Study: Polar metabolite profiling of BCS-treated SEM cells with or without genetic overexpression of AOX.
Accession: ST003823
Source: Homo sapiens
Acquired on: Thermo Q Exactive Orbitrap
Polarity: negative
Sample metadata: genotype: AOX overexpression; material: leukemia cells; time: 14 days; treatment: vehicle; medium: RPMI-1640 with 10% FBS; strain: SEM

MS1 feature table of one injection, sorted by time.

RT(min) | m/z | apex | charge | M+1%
6.48 | 138.986 | 3.3e5 | - | -
6.48 | 129.030 | 9.0e4 | - | -
6.48 | 216.030 | 7.7e4 | - | -
6.48 | 118.030 | 6.7e4 | - | -
6.48 | 117.056 | 5.2e4 | - | -
6.50 | 143.108 | 1.0e6 | - | -
6.50 | 254.015 | 8.6e5 | - | -
6.50 | 554.008 | 2.9e5 | - | -
6.50 | 198.986 | 1.5e5 | - | -
6.50 | 122.033 | 8.2e4 | - | -
6.50 | 731.000 | 6.0e4 | - | -
6.50 | 172.958 | 5.3e4 | - | -
6.52 | 458.981 | 5.5e4 | - | -
6.53 | 384.975 | 3.7e5 | - | -
6.53 | 699.021 | 1.7e5 | - | -
6.53 | 574.082 | 6.7e4 | - | -
6.53 | 353.017 | 6.3e4 | - | -
6.55 | 185.118 | 1.4e5 | - | -
6.57 | 335.050 | 7.7e4 | - | -
6.58 | 131.071 | 1.0e5 | - | -
6.58 | 135.945 | 9.2e4 | - | -
6.58 | 159.015 | 6.6e4 | - | -
6.58 | 116.080 | 5.9e4 | - | -
6.58 | 154.996 | 5.0e4 | - | -
6.58 | 109.041 | 4.9e4 | - | -
6.60 | 303.045 | 7.3e4 | - | -
6.60 | 172.025 | 6.4e4 | - | -
6.60 | 211.098 | 5.6e4 | - | -
6.63 | 721.002 | 1.6e5 | - | -
6.63 | 197.978 | 1.1e5 | - | -
6.63 | 234.158 | 6.3e4 | - | -
6.63 | 172.142 | 5.2e4 | - | -
6.65 | 250.145 | 1.0e5 | - | -
6.65 | 700.024 | 7.5e4 | - | -
6.68 | 121.029 | 9.7e5 | - | -
6.68 | 233.155 | 3.0e5 | - | -
6.68 | 111.020 | 6.1e4 | - | -
6.68 | 205.160 | 4.9e4 | - | -
6.70 | 128.035 | 6.5e5 | 1 | 8
6.70 | 200.174 | 7.0e4 | - | -
6.70 | 112.999 | 6.0e4 | - | -
6.73 | 113.061 | 7.5e4 | - | -
6.73 | 390.981 | 6.5e4 | - | -
6.75 | 270.101 | 1.4e5 | - | -
6.77 | 260.992 | 5.8e5 | 1 | 12
6.77 | 426.938 | 3.6e5 | 1 | 15
6.77 | 276.987 | 3.0e5 | - | -
6.77 | 380.986 | 2.9e5 | - | -
6.77 | 350.977 | 2.9e5 | - | -
6.77 | 398.958 | 2.4e5 | - | -
6.77 | 229.986 | 2.4e5 | - | -
6.77 | 274.000 | 2.3e5 | - | -
6.77 | 586.993 | 2.2e5 | - | -
6.77 | 427.054 | 1.7e5 | - | -
6.77 | 321.001 | 1.7e5 | - | -
6.77 | 408.060 | 1.6e5 | - | -
6.77 | 584.976 | 1.5e5 | 1 | 29
6.77 | 426.071 | 1.0e5 | - | -
6.78 | 330.047 | 1.5e5 | - | -
6.78 | 791.945 | 9.9e4 | - | -
6.78 | 332.063 | 9.4e4 | - | -
6.78 | 155.071 | 7.6e4 | - | -
6.78 | 152.035 | 7.1e4 | - | -
6.78 | 429.051 | 6.7e4 | - | -
6.78 | 169.098 | 6.0e4 | - | -
6.78 | 136.017 | 5.4e4 | - | -
6.81 | 128.035 | 7.2e5 | - | -
6.81 | 187.061 | 5.6e4 | - | -
6.83 | 199.134 | 8.2e4 | - | -
6.86 | 121.029 | 1.1e6 | - | -
6.86 | 115.040 | 3.7e5 | - | -
6.88 | 335.038 | 8.8e4 | - | -
6.88 | 141.092 | 8.0e4 | - | -
6.88 | 463.012 | 5.8e4 | - | -
6.88 | 153.991 | 5.3e4 | - | -
6.88 | 549.025 | 5.1e4 | - | -
6.90 | 356.999 | 2.8e5 | - | -
6.91 | 354.961 | 6.3e4 | - | -
6.91 | 379.015 | 6.3e4 | - | -
6.91 | 117.056 | 6.0e4 | - | -
6.91 | 239.140 | 5.3e4 | - | -
6.91 | 211.134 | 5.2e4 | - | -
6.91 | 134.025 | 4.9e4 | - | -
6.93 | 364.052 | 1.1e5 | - | -
6.93 | 144.111 | 1.0e5 | - | -
6.93 | 124.988 | 7.5e4 | - | -
6.93 | 132.982 | 7.4e4 | - | -
6.93 | 174.992 | 7.3e4 | - | -
6.93 | 531.014 | 5.0e4 | - | -
6.95 | 365.037 | 5.8e5 | - | -
6.95 | 228.993 | 8.0e4 | - | -
6.96 | 347.026 | 5.3e5 | - | -
6.96 | 141.017 | 1.0e5 | - | -
6.96 | 100.004 | 9.1e4 | - | -
6.96 | 175.013 | 6.9e4 | - | -
6.96 | 203.023 | 6.2e4 | - | -
6.99 | 112.988 | 6.1e5 | - | -
6.99 | 355.052 | 4.6e5 | 1 | 12
6.99 | 163.025 | 4.1e5 | - | -
6.99 | 201.026 | 4.1e5 | - | -
6.99 | 337.041 | 1.2e5 | - | -
6.99 | 208.986 | 6.8e4 | - | -
7.01 | 320.062 | 8.1e5 | 1 | 13
7.01 | 189.004 | 6.2e5 | - | -
7.01 | 302.052 | 5.9e5 | 1 | 13
7.01 | 279.233 | 9.9e4 | - | -
7.01 | 217.083 | 8.1e4 | - | -
7.01 | 153.990 | 7.3e4 | - | -
7.01 | 790.934 | 6.0e4 | - | -
7.01 | 625.952 | 5.7e4 | - | -
7.01 | 279.059 | 5.1e4 | - | -
7.03 | 364.944 | 5.0e5 | 1 | 19
7.03 | 386.973 | 4.5e5 | 1 | 22
7.03 | 323.062 | 4.3e5 | 1 | 12
7.03 | 287.041 | 4.9e4 | - | -
7.04 | 120.999 | 1.1e6 | - | -
7.04 | 555.003 | 2.7e5 | 1 | 18
7.04 | 595.974 | 1.9e5 | - | -
7.04 | 74.025 | 1.3e5 | - | -
7.04 | 163.061 | 1.2e5 | - | -
7.04 | 106.996 | 1.2e5 | - | -
7.04 | 723.000 | 1.2e5 | - | -
7.04 | 776.952 | 1.0e5 | - | -
7.04 | 173.082 | 9.8e4 | - | -
7.04 | 402.947 | 8.2e4 | - | -
7.04 | 145.087 | 7.1e4 | - | -
7.04 | 227.093 | 6.9e4 | - | -
7.04 | 468.964 | 6.3e4 | - | -
7.04 | 247.046 | 5.6e4 | - | -
7.04 | 539.006 | 5.4e4 | - | -
7.04 | 229.108 | 5.2e4 | - | -
7.06 | 378.988 | 4.0e5 | - | -
7.06 | 368.983 | 2.0e5 | - | -
7.06 | 338.073 | 1.5e5 | - | -
7.06 | 291.036 | 8.1e4 | - | -
7.06 | 442.969 | 6.8e4 | - | -
7.06 | 119.035 | 1.0e6 | - | -
7.06 | 557.019 | 4.4e5 | 1 | 23
7.06 | 203.020 | 3.4e5 | - | -
7.06 | 291.008 | 3.4e5 | - | -
7.06 | 122.007 | 3.3e5 | - | -
7.06 | 116.035 | 2.7e5 | - | -
7.06 | 744.988 | 2.7e5 | 1 | 27
7.06 | 189.041 | 2.6e5 | - | -
7.06 | 91.249 | 2.5e5 | - | -
7.06 | 292.011 | 2.5e5 | 1 | 17
7.06 | 142.015 | 2.4e5 | - | -
7.06 | 381.031 | 2.3e5 | - | -
7.06 | 774.959 | 2.2e5 | - | -
7.06 | 232.006 | 1.8e5 | - | -
7.06 | 782.949 | 1.6e5 | - | -
7.06 | 768.949 | 1.5e5 | - | -
7.06 | 275.041 | 1.3e5 | - | -
7.06 | 114.020 | 1.3e5 | - | -
7.06 | 129.031 | 1.2e5 | - | -
7.06 | 249.061 | 1.2e5 | - | -
7.06 | 159.030 | 1.1e5 | - | -
7.06 | 150.017 | 1.1e5 | - | -
7.06 | 103.040 | 1.0e5 | - | -
7.06 | 229.958 | 1.0e5 | - | -
7.06 | 342.983 | 9.6e4 | - | -
7.06 | 576.079 | 9.0e4 | - | -
7.06 | 366.040 | 8.5e4 | - | -
7.06 | 125.995 | 8.3e4 | - | -
7.06 | 116.983 | 7.9e4 | - | -
7.06 | 277.057 | 7.2e4 | - | -
7.06 | 90.028 | 6.8e4 | - | -
7.06 | 289.056 | 6.4e4 | - | -
7.06 | 213.150 | 6.0e4 | - | -
7.06 | 205.035 | 5.8e4 | - | -
7.06 | 239.129 | 5.7e4 | - | -
7.06 | 557.985 | 5.2e4 | - | -
7.06 | 236.105 | 5.0e4 | - | -
7.06 | 583.014 | 5.0e4 | - | -
7.06 | 253.217 | 5.0e4 | - | -
7.08 | 593.959 | 5.7e5 | 1 | 32
7.08 | 565.005 | 4.4e5 | 1 | 33
7.08 | 381.970 | 2.3e5 | - | -
7.08 | 333.046 | 1.9e5 | - | -
7.08 | 351.960 | 1.0e5 | - | -
7.08 | 389.015 | 9.5e4 | - | -
7.08 | 288.975 | 7.3e4 | - | -
7.08 | 344.041 | 6.5e4 | - | -
7.08 | 231.051 | 5.9e4 | - | -
7.08 | 596.977 | 5.4e4 | - | -
7.09 | 241.020 | 8.7e5 | 1 | 14
7.09 | 122.085 | 8.5e5 | - | -
7.09 | 177.040 | 6.8e5 | - | -
7.09 | 197.031 | 4.7e5 | - | -
7.09 | 171.066 | 2.5e5 | - | -
7.09 | 187.025 | 2.3e5 | - | -
7.09 | 153.991 | 2.2e5 | - | -
7.09 | 207.051 | 1.5e5 | - | -
7.09 | 201.113 | 1.4e5 | - | -
7.09 | 319.048 | 1.4e5 | - | -
7.09 | 564.010 | 1.1e5 | - | -
7.09 | 373.022 | 1.1e5 | - | -
7.09 | 387.821 | 1.0e5 | - | -
7.09 | 201.982 | 8.6e4 | - | -
7.09 | 140.986 | 7.9e4 | - | -
